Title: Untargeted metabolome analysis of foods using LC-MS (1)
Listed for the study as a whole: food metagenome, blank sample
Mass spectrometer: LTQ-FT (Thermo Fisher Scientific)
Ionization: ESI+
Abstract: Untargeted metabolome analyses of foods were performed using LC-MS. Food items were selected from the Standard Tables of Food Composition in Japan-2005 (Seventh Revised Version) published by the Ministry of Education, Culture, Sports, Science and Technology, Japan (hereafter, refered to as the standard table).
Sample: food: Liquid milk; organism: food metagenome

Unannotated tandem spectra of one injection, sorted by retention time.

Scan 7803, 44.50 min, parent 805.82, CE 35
366.2029=12
376.4020=8
432.9286=8
517.0869=18
546.1174=10
606.1446=34
637.6536=8
685.6662=13
690.4108=17
704.7790=9
707.0914=26
711.4984=20
717.9250=24
718.9521=9
737.0422=40
750.5430=51
752.5482=33
753.9748=100
757.0095=48
759.4496=14
761.7411=9
768.0272=13
769.4955=19
772.6835=32
781.5522=25
786.3391=28
789.1179=12
789.7603=13

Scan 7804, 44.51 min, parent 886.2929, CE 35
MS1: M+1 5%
669.8973=17
670.7900=13
716.2262=15
736.7675=19
750.4548=15
751.1585=19
759.1789=20
762.7478=16
778.2880=41
779.0062=20
786.2316=40
806.0903=20
807.6551=22
812.8869=13
816.0401=13
825.0168=16
828.1276=17
829.9929=16
831.9514=16
835.2363=96
840.7766=20
848.4605=14
852.6616=28
859.5710=35
860.8442=30
863.7360=100
864.4357=16
867.8151=16

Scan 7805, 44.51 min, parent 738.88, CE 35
433.0014=40
508.0482=13
546.2921=12
576.5105=15
606.0412=21
606.6815=17
609.3360=15
630.7585=53
638.4455=14
644.3079=11
649.1232=13
652.0673=12
673.0413=16
687.9094=67
688.8107=16
690.3924=54
691.4177=100
692.5761=21
694.0263=22
703.3798=14
704.5438=69
705.2482=18
707.9604=41
717.0731=21
718.9320=12
720.5953=17
725.0148=17
728.9177=14

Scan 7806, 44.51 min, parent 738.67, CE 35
546.8148=47
550.1030=35
561.4586=27
576.5596=43
590.3410=34
601.5468=28
614.1044=54
615.2035=50
630.8516=87
631.5443=51
649.0903=28
675.8134=45
683.1608=36
684.9918=30
690.3355=56
691.3471=58
692.0775=39
693.2834=52
694.3688=30
695.5127=48
701.5194=50
704.4036=30
705.2082=30
707.8392=42
708.9974=68
720.2125=100
725.7510=69
728.4936=29

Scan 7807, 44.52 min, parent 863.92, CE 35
467.3108=13
638.5256=11
670.3464=19
719.4724=16
735.0247=10
744.0236=9
751.8793=11
757.2322=16
762.1633=67
778.2712=17
784.3104=11
786.1509=13
797.6875=13
802.7270=17
805.5003=30
807.5624=91
810.8118=9
815.9607=10
825.2472=25
829.7360=100
830.5349=10
832.5401=32
834.0942=21
836.8187=12
838.7768=26
840.8527=17
845.7797=11
846.7619=17

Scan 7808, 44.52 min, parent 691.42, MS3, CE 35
455.1432=22
501.6633=50
516.7690=53
533.4755=87
606.0458=100

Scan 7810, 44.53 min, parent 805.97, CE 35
448.4757=10
515.3721=8
606.3830=23
607.0936=10
609.6609=11
610.3033=9
685.1613=17
687.9971=11
699.3680=12
704.8687=44
730.5490=56
736.9291=12
750.3177=7
752.2147=30
753.8800=28
754.7230=12
756.0986=37
757.3756=54
763.4682=8
767.6177=12
772.4315=47
773.5723=18
775.7269=20
778.2213=61
779.0164=8
781.7721=8
783.1187=16
786.4614=100

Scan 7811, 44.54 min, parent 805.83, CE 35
467.4189=34
536.3051=13
606.2686=31
625.3937=18
630.7698=22
648.5190=21
656.5302=14
670.5837=48
688.6949=25
691.7225=20
697.4322=17
704.5684=60
730.6478=74
734.4282=25
737.1550=34
748.5805=39
751.2513=13
757.0609=39
758.3049=36
761.9438=31
768.2180=50
772.2836=21
781.3497=21
783.2823=43
786.3876=100
790.5822=56
792.6447=50
797.2736=14

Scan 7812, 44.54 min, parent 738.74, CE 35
546.1116=15
563.8757=14
576.2652=15
606.0869=12
613.6947=36
615.6847=24
629.5048=15
630.4401=33
646.0632=16
646.8085=15
648.7025=32
663.1520=23
667.2029=13
682.2509=12
688.0689=45
690.0074=17
691.3229=28
692.0531=12
693.9541=26
702.6440=20
704.4599=100
707.9673=27
711.3232=38
713.9944=20
716.3268=34
717.2490=27
719.1580=27
720.1979=26

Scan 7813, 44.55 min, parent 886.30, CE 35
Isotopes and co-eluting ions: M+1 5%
516.7839=12
583.9750=16
614.9602=22
750.0152=15
751.6813=19
762.4503=25
778.1609=55
779.0073=15
781.7383=19
786.3762=50
787.3043=12
803.9249=13
805.8406=17
807.7717=69
812.1100=18
814.4842=13
822.4839=13
826.0114=18
829.5897=12
835.2159=36
840.8081=11
847.1334=37
852.4836=18
863.9676=100
866.8622=29
867.7916=22
868.7361=11
874.2599=17

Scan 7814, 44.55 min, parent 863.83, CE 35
516.9841=12
663.6712=8
734.7030=16
751.3769=24
756.7135=18
757.4122=16
762.0588=50
763.4761=8
767.3372=12
773.9364=11
778.1441=14
797.3488=8
805.6599=16
807.8602=28
809.4984=18
810.3933=9
814.2889=8
825.2180=26
826.5855=9
829.8358=100
835.3030=12
840.4470=8
846.2446=24
847.1862=13
848.2241=11
849.3693=19
851.3032=16
852.3818=22

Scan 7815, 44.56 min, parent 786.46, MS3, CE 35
460.6459=82
753.6561=100

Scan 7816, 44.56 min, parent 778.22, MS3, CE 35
453.4852=48
515.1100=24
516.6944=38
520.0887=11
684.6104=23
691.6846=100

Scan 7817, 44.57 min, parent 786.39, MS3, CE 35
618.8340=100

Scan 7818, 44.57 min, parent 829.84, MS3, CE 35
449.2424=7
762.1409=100
794.9670=58
795.7952=28

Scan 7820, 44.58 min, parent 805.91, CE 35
432.9144=14
521.2227=14
558.5556=16
606.0968=38
609.5971=25
614.9523=15
638.2538=14
667.3017=15
692.0000=21
704.3950=21
705.3311=26
706.8597=14
714.7231=14
730.1570=65
736.9520=18
739.9836=16
746.9042=21
753.6182=100
756.9617=41
772.5004=32
773.4238=17
775.7375=16
778.3252=37
780.7928=27
781.8877=15
786.3472=74
787.8294=16
793.8017=16

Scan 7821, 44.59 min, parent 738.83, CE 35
517.0635=34
528.0864=20
558.9333=24
563.9427=21
584.1608=25
606.1323=49
609.4211=24
613.6872=73
639.1716=22
648.6060=18
651.2855=28
652.1148=17
663.1746=23
670.2991=21
686.8205=24
690.1897=33
691.3519=44
694.2662=21
696.3052=74
700.7119=28
704.8936=100
705.7997=36
707.7834=27
710.8015=41
712.9403=19
718.3060=35
720.2527=28
721.3541=59

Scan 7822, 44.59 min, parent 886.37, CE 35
522.0566=10
530.8458=19
615.1151=11
639.0414=11
651.6000=18
669.8275=22
691.3069=15
704.7505=27
730.2809=25
778.3741=16
781.9999=22
786.5258=14
806.3150=12
807.7137=69
815.7460=11
820.6535=20
822.4818=20
829.8273=32
830.7496=19
835.0959=63
845.8823=15
850.3571=11
852.2216=12
857.1210=11
860.1262=20
864.0197=100
865.1830=17
873.6819=12

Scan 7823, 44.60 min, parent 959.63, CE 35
769.6190=15
773.3610=24
786.1733=29
794.5010=24
797.0060=28
824.2625=17
829.5541=21
830.5113=27
847.7227=22
867.2688=17
887.8127=25
888.6328=46
893.8625=42
899.3372=19
907.3865=48
910.0489=63
915.1554=24
920.4721=29
924.6223=28
925.3929=22
926.4431=41
935.7913=19
936.9370=52
939.9209=19
941.8830=100
942.9748=52
944.5714=17
945.2737=16

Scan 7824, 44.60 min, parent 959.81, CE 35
516.8630=12
719.3334=29
798.1583=15
801.1885=10
802.4612=21
824.9410=15
826.0526=12
829.9699=13
846.1042=14
849.4317=10
888.6965=34
893.8948=15
905.7130=23
906.9595=21
907.6696=100
909.6506=28
912.5857=20
913.5586=18
917.8517=13
922.7405=20
925.0601=16
925.7396=14
927.2705=12
930.9399=26
934.9138=10
936.5394=31
941.9632=55
942.9592=55

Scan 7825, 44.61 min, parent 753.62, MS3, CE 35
212.4257=47
263.6855=37
708.0750=100

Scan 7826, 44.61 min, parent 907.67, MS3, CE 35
493.5794=14
758.0665=32
758.9813=5
838.1236=19
888.5328=100

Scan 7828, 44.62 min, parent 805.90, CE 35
432.9580=25
458.8657=16
467.2870=16
606.0098=28
609.3002=29
638.5939=24
642.9359=16
651.7426=23
691.0240=48
691.8627=21
704.6387=80
711.3441=36
730.5305=86
742.0247=25
746.9725=25
751.1433=23
753.8168=100
755.8989=51
757.1176=54
767.2283=29
768.6149=52
770.1318=26
772.2474=43
773.6639=38
775.2453=22
778.1092=83
778.7615=48
786.3372=92

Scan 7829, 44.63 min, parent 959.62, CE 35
526.0365=8
676.2194=11
717.4750=16
719.2319=57
725.3912=10
757.1534=16
797.4749=11
803.2180=8
826.3981=9
831.1835=11
838.4488=20
839.5795=16
852.6880=11
888.2529=49
897.4746=14
904.5760=27
906.2420=33
907.3226=41
908.0533=20
909.9888=31
912.9523=13
917.0667=10
925.6796=13
931.2488=10
933.7585=8
934.4339=13
941.9968=100
946.3714=13

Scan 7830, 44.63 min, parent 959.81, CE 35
719.3902=48
757.1136=29
797.6425=45
802.6503=15
805.3506=16
831.9599=22
838.6981=43
848.8860=16
886.9730=16
893.6025=24
904.6130=42
907.5193=89
908.2205=31
909.9433=13
911.1298=16
912.6169=39
917.2911=49
918.1773=18
922.9362=16
925.5446=48
933.4367=15
936.5922=21
937.4575=20
938.5215=30
940.4214=32
941.8208=100
942.6389=27
943.7685=15

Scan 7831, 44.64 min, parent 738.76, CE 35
509.0872=22
517.3024=43
546.0504=28
563.9440=19
606.0413=62
609.4211=23
613.7388=38
617.6562=21
630.7953=32
648.8852=74
650.2027=20
670.6456=18
685.8958=37
687.6924=61
691.4809=92
694.1140=40
696.2343=32
702.8802=19
704.4440=100
707.6812=38
709.3996=21
710.8917=55
716.9993=24
719.2397=22
720.4349=56
721.5522=27
723.4469=37
724.7744=37

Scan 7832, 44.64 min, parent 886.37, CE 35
576.4745=17
605.8904=20
637.9795=42
675.8522=20
692.3858=41
693.1075=18
704.4180=29
709.5466=21
720.2004=20
737.3499=27
753.6793=17
775.1135=28
778.2495=67
786.4882=100
791.8002=22
798.3990=15
804.1447=22
805.8697=75
808.3391=16
831.0737=15
835.3316=73
856.9080=55
857.6233=35
859.2562=35
863.8210=43
867.7315=32
870.0336=37
871.7499=16

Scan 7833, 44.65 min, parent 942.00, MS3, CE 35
730.3538=49
917.4272=100

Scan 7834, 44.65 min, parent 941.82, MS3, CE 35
296.9325=28
401.0918=15
431.1672=28
783.4100=56
879.1843=30
917.4086=100

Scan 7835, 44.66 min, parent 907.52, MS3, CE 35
375.1804=22
586.5392=58
838.5916=100

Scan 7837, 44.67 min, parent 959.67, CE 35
559.5576=18
655.5325=19
719.1271=54
756.6762=27
762.1876=18
786.2903=24
838.7224=30
849.0873=21
850.8604=26
862.7022=17
869.9788=39
888.4174=30
896.8734=20
900.3569=26
903.3819=22
904.5029=100
907.0963=43
907.7609=17
910.0579=24
911.1095=25
912.6005=31
917.5077=37
932.2891=23
937.5511=24
941.1036=35
941.7607=64
942.5193=32
943.9379=46

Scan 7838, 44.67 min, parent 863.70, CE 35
330.0882=9
417.8868=13
471.5437=12
608.9349=13
653.0746=9
712.0798=11
719.8213=16
744.2539=13
750.9399=19
754.8541=23
755.7916=20
765.7142=11
766.5633=25
770.7757=36
792.5806=9
807.6355=100
810.0451=10
812.1964=12
817.9995=10
819.2995=9
820.5033=30
827.3956=10
829.3188=11
837.5668=9
838.5724=39
841.2516=10
847.6621=13
851.5678=18

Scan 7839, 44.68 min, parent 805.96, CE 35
606.2668=19
609.4481=16
613.8130=10
615.0336=12
656.3276=9
667.2054=9
670.0014=16
683.1594=9
694.0504=11
704.6695=35
707.9191=9
730.1805=17
730.8071=14
751.3154=11
753.9247=23
754.6973=19
756.7900=21
757.4904=9
759.5914=9
762.5976=11
772.4714=14
778.2654=51
778.9456=18
780.7744=20
782.5150=9
786.4643=100
788.1675=11
789.1390=11

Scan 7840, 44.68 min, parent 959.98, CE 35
517.0630=4
717.5666=7
719.2613=36
756.9238=12
757.5429=5
797.5671=16
838.7480=5
849.1314=5
856.4495=4
862.9162=4
867.3776=8
888.3229=6
893.7295=5
904.5997=20
907.5838=100
908.6544=7
909.7656=5
910.4742=4
912.9630=18
917.3913=15
923.7051=8
925.5084=24
933.5047=4
937.1865=5
940.8416=15
942.1550=39
943.3936=6
947.6590=9

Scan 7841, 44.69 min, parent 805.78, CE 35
337.1315=10
381.1619=11
491.3993=11
527.6552=11
539.9484=20
631.1819=18
638.6028=26
659.3896=26
690.0884=48
693.9988=24
697.7624=9
704.8828=24
730.1717=78
737.1625=41
746.5588=34
747.5642=15
749.1010=32
750.4114=44
754.1165=100
759.8502=12
768.0911=35
770.7938=12
772.7403=25
776.3543=15
786.1613=78
786.8697=44
795.6899=21
796.9119=12

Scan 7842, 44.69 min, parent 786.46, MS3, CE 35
591.4998=9
635.1992=20
729.0703=13
750.1265=100
754.0902=96
755.5493=16
760.8759=74
766.0964=18

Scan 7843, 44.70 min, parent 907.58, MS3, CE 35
565.7045=12
700.5259=13
757.4207=63
881.8932=48
885.2064=17
887.9477=24
888.7083=100
895.1204=17

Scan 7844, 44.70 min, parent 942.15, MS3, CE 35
496.9070=47
784.9296=23
844.5631=14
885.6231=13
912.5128=100
917.2402=72
917.8405=73

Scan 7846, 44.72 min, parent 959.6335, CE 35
516.7962=21
558.9058=30
559.7356=23
719.1902=74
757.2154=23
811.3267=27
836.6888=26
838.8851=23
849.1389=47
884.0552=22
888.2283=60
901.5417=27
903.8140=26
904.5930=44
907.6597=67
910.1289=43
912.7377=31
915.3448=29
916.0429=65
921.9398=22
925.3352=50
931.8337=29
933.6081=44
934.3362=25
937.2228=33
938.7348=26
940.8948=38
942.1063=100

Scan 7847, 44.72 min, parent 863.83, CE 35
635.3492=24
683.3843=28
695.3126=30
719.2968=91
727.3286=33
738.3178=25
744.9370=26
749.8378=21
752.9529=27
753.8449=44
756.9368=53
770.5902=100
771.2748=26
775.6252=33
777.5811=27
778.3278=36
786.2346=41
797.6334=28
798.6663=20
807.7556=42
809.5031=62
819.4041=47
823.1884=30
834.5217=22
835.1353=29
838.9251=49
843.9142=37
851.0547=22

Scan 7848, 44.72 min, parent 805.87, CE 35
516.5046=21
537.8912=22
545.8512=33
612.5623=25
638.2545=23
690.5446=34
691.3320=44
704.7759=90
710.4484=55
718.1264=23
719.0867=58
724.3497=37
730.7095=85
734.2763=74
737.3745=57
748.8055=20
753.8981=51
757.5296=84
762.6990=52
763.9656=30
772.5225=72
774.6329=45
775.7695=65
778.6130=43
781.8810=38
782.9086=100
786.6337=52
793.0648=31

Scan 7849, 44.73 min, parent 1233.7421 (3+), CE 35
1207.9628=5
1209.7106=7
1213.8170=5
1862.5150=5
1902.4973=5
1905.5565=36
1919.7629=15
1926.9498=5
1930.3925=21
1933.6427=7
1945.6078=10
1948.0608=28
1956.3583=17
1959.8093=12
1963.0701=4
1966.9235=5
1969.6654=25
1972.8051=25
1977.5826=16
1982.0745=15
1985.7386=7
1988.8376=23
1991.3297=22
1992.7936=16
1994.5992=21
1996.3669=100
1998.4933=9
1999.6010=5

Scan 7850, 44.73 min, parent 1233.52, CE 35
512.5601=15
999.4419=20
1011.2178=7
1018.8755=8
1053.2393=36
1088.2332=41
1157.4072=20
1174.5259=5
1184.9755=18
1186.1312=38
1190.5332=34
1193.6733=10
1194.4954=11
1197.2266=16
1202.6230=18
1204.7860=7
1206.7909=100
1209.7405=44

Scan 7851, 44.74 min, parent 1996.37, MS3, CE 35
1852.8552=6
1855.9075=6
1900.3306=4
1905.4646=100
1908.8062=6
1938.9421=3
1939.6511=9
1940.4319=16
1942.3596=6
1944.4685=5
1948.0833=4
1949.8809=6
1951.8003=5
1959.2273=6
1965.1204=13
1968.0247=3
1970.3416=4
1973.3030=6
1980.1948=21
1986.3892=15
1990.3306=12
1996.3728=6

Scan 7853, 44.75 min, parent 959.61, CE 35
627.5303=33
732.9019=65
742.8514=42
751.5651=53
756.9131=34
759.5197=28
804.9272=29
807.9423=52
819.0706=35
829.7619=82
840.1880=46
864.0046=37
867.1696=54
880.7059=46
894.1577=36
897.8004=57
902.6307=54
910.4479=41
912.2723=35
916.2216=42
917.6482=32
918.3435=87
928.6080=89
931.8100=78
941.8603=84
942.5371=100
944.8297=40
948.3799=33

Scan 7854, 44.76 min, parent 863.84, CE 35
708.0723=39
719.5900=27
734.7138=52
738.6354=50
747.5844=36
750.9172=55
756.9349=69
760.9207=21
767.5847=58
770.6606=83
782.8297=22
786.6263=80
789.2298=21
790.4261=45
797.4667=27
803.2117=21
805.6246=53
807.6174=47
809.1630=21
809.8282=47
819.4026=74
825.4777=70
829.7071=100
833.7801=25
835.0867=25
836.5058=23
849.3016=25
851.0348=25

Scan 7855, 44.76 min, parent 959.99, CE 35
516.7543=13
565.8821=8
719.3709=54
753.4055=9
757.1605=24
797.6166=13
802.5704=11
829.8105=9
838.5261=11
849.0052=17
870.2207=8
884.1202=7
889.2673=13
902.7944=8
904.5967=48
905.4705=7
907.6026=100
910.9324=7
912.7788=25
917.4236=30
924.3110=7
925.4798=29
936.2184=13
937.5759=15
940.5283=25
941.9142=67
942.8533=13
944.5856=8

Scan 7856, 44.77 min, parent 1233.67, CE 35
568.2649=16
584.7660=8
620.4720=8
761.8831=12
836.6263=8
837.8475=9
846.7181=9
910.4312=6
939.5675=45
997.8065=22
1016.3474=6
1033.5542=8
1074.8137=35
1078.7622=24
1081.6844=34
1093.5813=5
1116.1682=16
1133.5710=13
1170.0728=34
1170.9604=26
1198.6555=11
1207.4451=31
1209.6179=60
1212.4789=100
1213.6180=68
1215.3845=28
1216.7474=14
1217.9839=7

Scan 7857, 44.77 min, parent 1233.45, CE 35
409.1411=100
533.3405=32
716.0106=86
717.7151=24
874.3789=30
957.7478=28
990.5924=37
1032.7880=29
1033.7091=42
1034.6044=13
1035.8109=22
1045.9515=19
1058.4248=19
1059.7738=48
1084.9417=45

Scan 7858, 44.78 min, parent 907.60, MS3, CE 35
465.6353=9
578.2866=40
626.4868=13
748.3865=38
756.8406=36
802.3757=11
838.7331=47
855.6058=27
867.6253=68
885.0236=100
888.0577=50

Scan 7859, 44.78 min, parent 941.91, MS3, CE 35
399.9677=9
479.1597=6
517.1433=5
887.6844=3
888.8476=17
908.5384=23
912.5493=100
913.2026=26
917.4981=15
